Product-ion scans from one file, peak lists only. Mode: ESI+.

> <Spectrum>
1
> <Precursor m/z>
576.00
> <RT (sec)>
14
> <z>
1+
#m/z	Int.
183.038	9.6
211.024	29.6
223.050	6.0
251.062	36.2
326.141	99.2
439.167	9.5
461.149	100.0
558.133	4.1

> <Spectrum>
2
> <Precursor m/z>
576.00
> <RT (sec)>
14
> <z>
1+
#m/z	Int.
183.036	9.6
211.023	29.7
223.049	6.0
251.061	36.3
326.140	99.4
439.168	9.4
461.149	100.0
558.131	4.1

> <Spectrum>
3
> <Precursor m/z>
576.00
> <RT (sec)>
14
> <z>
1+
#m/z	Int.
183.038	9.6
211.026	29.6
223.051	6.1
251.061	36.3
326.142	99.2
439.170	9.4
461.150	100.0
558.134	4.1

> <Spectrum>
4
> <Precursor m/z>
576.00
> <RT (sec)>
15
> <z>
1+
#m/z	Int.
183.039	9.6
211.025	29.6
223.049	6.1
251.060	36.4
326.141	99.7
439.167	9.5
461.149	100.0
558.131	4.2

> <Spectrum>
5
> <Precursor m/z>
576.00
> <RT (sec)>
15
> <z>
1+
#m/z	Int.
183.038	9.6
211.022	29.7
223.048	6.1
251.058	36.4
326.140	99.9
439.167	9.5
461.148	100.0
558.129	4.1

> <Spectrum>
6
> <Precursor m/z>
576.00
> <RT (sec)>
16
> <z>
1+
#m/z	Int.
183.037	9.7
211.022	29.7
223.047	6.0
251.058	36.4
326.140	100.0
439.166	9.5
461.147	100.0
558.129	4.1

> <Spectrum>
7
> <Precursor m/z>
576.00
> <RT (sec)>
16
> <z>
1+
#m/z	Int.
183.038	9.6
211.022	29.6
223.046	6.1
251.058	36.4
326.139	100.0
439.164	9.4
461.146	99.9
558.130	4.1

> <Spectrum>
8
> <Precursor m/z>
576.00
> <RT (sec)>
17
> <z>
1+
#m/z	Int.
183.037	9.6
211.021	29.5
223.046	6.0
251.057	36.3
326.138	99.9
439.163	9.5
461.146	100.0
558.131	4.1

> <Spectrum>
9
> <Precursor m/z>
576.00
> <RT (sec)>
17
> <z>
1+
#m/z	Int.
183.037	9.6
211.022	29.5
223.045	6.0
251.057	36.3
326.139	99.8
439.162	9.5
461.145	100.0
558.131	4.1

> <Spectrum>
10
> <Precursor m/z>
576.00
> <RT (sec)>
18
#m/z	Int.
183.036	9.5
211.020	29.4
223.046	6.0
251.058	36.2
326.139	99.7
439.163	9.5
461.145	100.0
558.130	4.0

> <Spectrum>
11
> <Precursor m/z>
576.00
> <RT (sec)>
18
#m/z	Int.
183.037	9.6
211.019	29.4
223.048	6.0
251.059	36.4
326.141	99.9
439.165	9.5
461.146	100.0
558.130	4.0

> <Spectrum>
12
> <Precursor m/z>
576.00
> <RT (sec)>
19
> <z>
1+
#m/z	Int.
183.038	9.6
211.020	29.4
223.049	6.0
251.060	36.3
326.140	100.0
439.164	9.5
461.147	100.0
558.129	4.0

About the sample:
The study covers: Serratia, Stenotrophomonas, Pantoea, Xenorhabdus
Acquired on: LTQ Velos
Material: bacterial culture extract
Dataset: desferrioxamine of bacteria from insects feed in cycads
